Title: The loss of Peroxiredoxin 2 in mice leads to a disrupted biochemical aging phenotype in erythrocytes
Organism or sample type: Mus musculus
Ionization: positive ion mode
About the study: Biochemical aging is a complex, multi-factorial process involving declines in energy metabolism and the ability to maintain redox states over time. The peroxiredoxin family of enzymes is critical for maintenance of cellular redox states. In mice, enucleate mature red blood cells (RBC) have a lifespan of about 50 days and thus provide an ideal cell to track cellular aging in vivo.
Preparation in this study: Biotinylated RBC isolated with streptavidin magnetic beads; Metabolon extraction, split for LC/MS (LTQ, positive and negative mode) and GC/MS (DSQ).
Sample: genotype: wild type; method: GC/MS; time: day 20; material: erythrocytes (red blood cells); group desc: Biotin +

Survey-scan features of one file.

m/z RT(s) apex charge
252.0 334 2.1e5 1
219.4 334 1.8e5 -
133.1 334 1.7e5 -
59.1 334 1.5e5 -
187.7 334 1.2e5 -
131.0 334 1.1e5 -
247.1 334 1.1e5 -
190.1 334 9.9e4 -
151.0 334 9.7e4 -
149.1 334 8.9e4 -
103.1 334 8.4e4 -
232.2 334 8.0e4 -
177.1 334 7.4e4 -
117.1 334 7.2e4 -
170.2 334 6.7e4 -
251.0 334 6.1e4 -
196.2 334 6.1e4 -
194.1 334 6.1e4 -
189.2 334 2.3e5 -
148.1 334 2.0e5 -
168.2 334 1.9e5 -
188.2 334 1.7e5 -
193.1 334 1.4e5 -
132.6 334 1.3e5 -
76.1 334 1.2e5 -
217.3 334 1.0e5 -
167.5 334 1.0e5 -
131.2 334 9.4e4 -
58.5 334 9.1e4 -
216.1 334 8.2e4 -
158.1 334 6.9e4 -
150.1 334 6.3e4 -
135.2 334 6.2e4 -
57.1 335 7.7e4 -
116.0 335 7.1e4 -
145.3 335 6.1e4 -
299.1 336 6.2e4 -
120.1 337 8.8e4 -
197.3 338 1.8e5 -
69.0 338 1.7e5 -
56.1 338 1.6e5 -
196.2 338 9.6e4 -
76.1 338 1.4e5 -
78.1 338 9.2e4 -
170.1 338 6.7e4 -
168.0 338 1.3e5 1
173.5 338 2.8e5 -
131.1 338 2.6e5 -
175.2 338 2.2e5 -
100.2 338 2.0e5 -
243.2 338 1.7e5 -
152.1 338 1.7e5 -
104.1 338 1.7e5 -
145.5 338 1.6e5 -
158.2 338 1.6e5 -
191.1 338 1.5e5 -
176.2 338 1.3e5 -
242.3 338 1.2e5 -
189.2 338 1.1e5 -
70.9 338 1.1e5 -
222.1 338 1.0e5 -
135.1 338 9.1e4 -
55.1 338 8.5e4 -
130.2 338 8.1e4 -
190.2 338 7.8e4 -
244.2 338 7.6e4 -
105.0 338 7.1e4 -
223.2 338 7.0e4 -
220.3 338 6.7e4 -
180.1 338 6.0e4 -
221.1 339 3.0e5 -
266.2 339 2.7e5 1
131.0 339 2.7e5 -
177.1 339 2.4e5 -
99.9 339 2.4e5 -
59.1 339 1.9e5 -
117.1 339 1.4e5 -
58.2 339 1.4e5 -
187.8 339 1.3e5 -
178.1 339 1.3e5 -
150.2 339 1.2e5 -
129.9 339 1.1e5 -
144.4 339 1.0e5 -
70.0 339 1.0e5 -
132.2 339 9.9e4 -
115.0 339 9.2e4 -
134.1 339 9.0e4 -
153.1 339 8.7e4 -
262.0 339 7.4e4 -
224.0 339 7.4e4 -
228.1 339 6.6e4 -
75.9 339 1.4e5 -
119.0 339 7.2e4 -
249.0 339 6.3e4 1
101.1 339 6.1e4 -
87.1 339 6.0e4 -
282.1 339 1.3e5 -
283.1 339 8.9e4 1
85.1 339 6.4e4 -
86.1 340 6.7e4 -
